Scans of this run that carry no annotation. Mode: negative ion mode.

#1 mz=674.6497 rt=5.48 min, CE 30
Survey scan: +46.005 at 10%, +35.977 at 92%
318.866,11%|374.795,13%|378.871,3%|416.848,28%|434.849,11%|474.730,15%|512.683,100%|512.719,12%|514.665,12%|514.683,66%|568.637,12%|568.660,8%|568.681,4%|612.644,23%

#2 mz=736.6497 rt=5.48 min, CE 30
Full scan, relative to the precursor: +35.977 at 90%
512.689,59%|514.668,20%|514.694,20%|532.714,13%|568.628,21%|568.654,100%|568.691,21%|612.661,29%

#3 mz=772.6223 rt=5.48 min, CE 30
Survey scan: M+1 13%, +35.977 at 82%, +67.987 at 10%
512.671,11%|512.695,11%|514.667,15%|532.711,8%|568.660,8%|568.681,12%|612.632,57%|666.630,100%|710.592,4%

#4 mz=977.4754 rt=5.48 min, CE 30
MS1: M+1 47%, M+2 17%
977.468,100%|977.510,33%

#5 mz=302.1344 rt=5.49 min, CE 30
59.013,100%

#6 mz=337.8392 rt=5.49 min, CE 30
183.921,10%|248.966,27%|248.982,100%

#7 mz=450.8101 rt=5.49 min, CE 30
59.013,40%|156.988,100%

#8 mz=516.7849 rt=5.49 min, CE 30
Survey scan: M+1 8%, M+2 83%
256.954,22%|320.829,100%

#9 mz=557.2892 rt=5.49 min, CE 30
59.011,6%|156.982,5%|236.863,77%|254.896,13%|296.899,29%|334.843,57%|352.872,55%|513.315,47%|522.260,100%|557.282,20%

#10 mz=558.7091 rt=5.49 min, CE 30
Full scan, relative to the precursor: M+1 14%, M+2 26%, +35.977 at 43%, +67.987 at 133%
236.860,22%|238.865,25%|292.820,39%|292.834,19%|334.833,100%|334.856,8%|336.838,57%|390.804,84%|458.744,18%|460.748,9%

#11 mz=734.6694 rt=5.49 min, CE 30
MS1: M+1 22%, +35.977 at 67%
512.661,54%|512.684,49%|512.695,43%|530.700,55%|530.732,33%|548.693,56%|610.642,100%|610.679,71%|628.668,36%|634.621,36%

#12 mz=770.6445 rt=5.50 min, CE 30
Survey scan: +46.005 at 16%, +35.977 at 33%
512.680,100%|610.629,19%|610.662,25%

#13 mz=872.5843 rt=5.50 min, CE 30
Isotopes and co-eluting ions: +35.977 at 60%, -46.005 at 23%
650.578,100%|650.611,50%|766.561,72%|766.586,72%

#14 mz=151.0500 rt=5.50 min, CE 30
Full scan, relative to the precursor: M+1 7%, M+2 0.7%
59.015,100%|75.966,21%|76.971,63%

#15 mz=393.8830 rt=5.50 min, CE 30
59.014,100%|60.018,19%|157.993,7%|236.855,27%|238.858,18%

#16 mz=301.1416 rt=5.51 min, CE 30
59.014,49%|98.949,49%|100.947,24%|123.089,30%|159.018,14%|201.026,12%|203.024,14%|207.112,8%|211.115,4%|238.863,100%|248.976,18%

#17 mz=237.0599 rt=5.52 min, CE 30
59.015,13%|59.987,50%|66.002,16%|98.949,100%|158.965,6%|176.970,27%|222.947,11%|223.745,45%|224.141,8%|225.235,8%

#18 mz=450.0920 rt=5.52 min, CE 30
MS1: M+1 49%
310.040,100%

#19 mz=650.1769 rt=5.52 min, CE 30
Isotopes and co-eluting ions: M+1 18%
61.989,65%|588.169,31%|590.191,100%

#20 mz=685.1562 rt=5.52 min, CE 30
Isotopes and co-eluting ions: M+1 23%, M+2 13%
437.129,3%|587.181,100%|625.130,4%

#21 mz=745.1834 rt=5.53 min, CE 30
156.995,2%|587.182,100%|587.264,1%|625.119,3%|685.174,8%

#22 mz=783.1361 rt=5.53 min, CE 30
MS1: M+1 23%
498.705,11%|587.175,100%|625.121,3%|685.154,3%

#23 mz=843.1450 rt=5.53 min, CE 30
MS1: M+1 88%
587.179,100%|685.138,52%|685.153,25%|685.183,5%|745.061,20%|783.160,16%

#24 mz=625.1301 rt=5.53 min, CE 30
113.024,7%|129.025,4%|229.014,6%|238.998,2%|343.033,8%|431.050,2%|475.064,4%|475.085,11%|493.088,12%|587.172,4%|625.133,100%

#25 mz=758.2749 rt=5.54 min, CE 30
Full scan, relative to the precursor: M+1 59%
143.079,30%|170.090,100%|587.188,40%|598.657,20%|758.276,34%

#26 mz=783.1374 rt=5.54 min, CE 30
524.840,5%|587.184,100%|625.121,4%|685.169,8%|723.129,8%

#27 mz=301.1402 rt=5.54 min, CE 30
59.012,100%|98.950,97%|123.091,22%|163.086,83%|182.918,70%|238.861,91%|241.214,81%|248.974,62%|248.981,41%

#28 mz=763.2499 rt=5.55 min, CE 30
59.013,12%|87.058,6%|175.070,100%|701.052,13%

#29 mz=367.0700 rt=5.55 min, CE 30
59.015,4%|112.014,1%|114.058,4%|140.029,6%|154.044,100%|198.029,19%|204.914,6%|210.123,23%|225.049,3%

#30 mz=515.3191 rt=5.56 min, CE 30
172.105,7%|315.212,11%|471.291,45%|485.312,29%|515.320,100%

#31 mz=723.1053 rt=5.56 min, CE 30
135.029,19%|156.987,1%|598.750,9%|625.136,100%

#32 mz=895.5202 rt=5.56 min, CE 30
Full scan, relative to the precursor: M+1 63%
851.490,16%|851.536,4%|895.530,100%

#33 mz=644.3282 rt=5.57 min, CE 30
156.989,15%|600.322,10%|626.305,30%|626.322,30%|644.333,100%

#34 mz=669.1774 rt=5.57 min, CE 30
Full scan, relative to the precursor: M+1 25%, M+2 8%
129.016,1%|587.182,5%|587.230,1%|609.139,9%|609.162,14%|625.139,100%

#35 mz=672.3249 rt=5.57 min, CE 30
512.703,10%|530.691,15%|556.704,17%|557.370,17%|557.942,7%|558.484,10%|574.739,31%|645.279,15%|645.347,7%|672.321,100%

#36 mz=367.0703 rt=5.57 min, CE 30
59.016,5%|154.042,100%|198.035,33%|210.122,23%|225.044,19%|252.141,13%

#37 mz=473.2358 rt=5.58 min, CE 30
229.127,8%|236.854,13%|429.205,6%|429.257,17%|455.225,30%|473.233,100%

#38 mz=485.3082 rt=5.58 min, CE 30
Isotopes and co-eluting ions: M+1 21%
145.095,7%|216.139,2%|228.174,4%|229.169,7%|273.151,3%|285.191,1%|286.183,1%|427.213,6%|455.218,5%|485.307,100%

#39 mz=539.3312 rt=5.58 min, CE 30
114.061,94%|228.180,100%|495.342,98%

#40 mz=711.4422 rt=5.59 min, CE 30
59.016,4%|88.044,1%|130.060,4%|514.701,4%|667.413,8%|681.440,15%|684.385,8%|711.437,100%

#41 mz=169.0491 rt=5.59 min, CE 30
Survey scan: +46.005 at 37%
69.034,100%

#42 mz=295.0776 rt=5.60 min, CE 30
59.013,100%

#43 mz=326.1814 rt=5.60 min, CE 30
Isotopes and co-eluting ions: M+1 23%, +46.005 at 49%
145.093,18%|216.139,100%

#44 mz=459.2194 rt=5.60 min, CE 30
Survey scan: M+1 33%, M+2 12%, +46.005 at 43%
236.863,53%|459.216,100%

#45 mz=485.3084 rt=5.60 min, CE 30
145.085,10%|228.174,19%|427.210,13%|441.314,3%|485.303,100%

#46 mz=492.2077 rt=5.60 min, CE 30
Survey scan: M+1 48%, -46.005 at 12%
343.128,100%

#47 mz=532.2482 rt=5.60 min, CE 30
532.242,100%|532.288,83%

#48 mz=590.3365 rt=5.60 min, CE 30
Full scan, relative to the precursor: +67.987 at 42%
536.308,77%|546.253,16%|563.319,100%|563.346,25%|590.335,17%

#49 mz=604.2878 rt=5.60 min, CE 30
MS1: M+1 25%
560.262,67%|560.282,100%

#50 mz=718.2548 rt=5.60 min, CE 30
88.042,3%|130.060,7%|587.179,100%

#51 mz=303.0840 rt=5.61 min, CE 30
59.012,100%

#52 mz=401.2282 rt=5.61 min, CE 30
88.042,100%|130.056,10%|130.067,49%

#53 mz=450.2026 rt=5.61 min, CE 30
152.042,29%|304.014,41%|432.196,16%|450.206,100%

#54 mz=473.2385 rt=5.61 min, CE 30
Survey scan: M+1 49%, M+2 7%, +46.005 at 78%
145.097,100%

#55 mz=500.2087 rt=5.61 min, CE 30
114.020,23%|215.113,32%|237.099,11%|385.189,100%

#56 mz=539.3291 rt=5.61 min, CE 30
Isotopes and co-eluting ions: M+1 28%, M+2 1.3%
228.167,9%|382.238,5%|382.254,19%|539.334,100%

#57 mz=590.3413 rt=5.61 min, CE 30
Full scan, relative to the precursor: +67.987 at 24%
536.329,54%|563.329,100%|590.335,56%

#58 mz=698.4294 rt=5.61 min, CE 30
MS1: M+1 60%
639.383,100%

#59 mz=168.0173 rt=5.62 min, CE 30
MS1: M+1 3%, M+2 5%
41.013,100%

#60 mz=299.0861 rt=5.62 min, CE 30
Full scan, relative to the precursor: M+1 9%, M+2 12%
59.014,2%|88.040,100%|130.061,9%

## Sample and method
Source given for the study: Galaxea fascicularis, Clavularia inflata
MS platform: ABI Sciex 6600 TripleTOF
Treatment: control (27 °C)
Method: HILIC, negative mode
Material: whole coral holobiont
Time: 72 h
Sample: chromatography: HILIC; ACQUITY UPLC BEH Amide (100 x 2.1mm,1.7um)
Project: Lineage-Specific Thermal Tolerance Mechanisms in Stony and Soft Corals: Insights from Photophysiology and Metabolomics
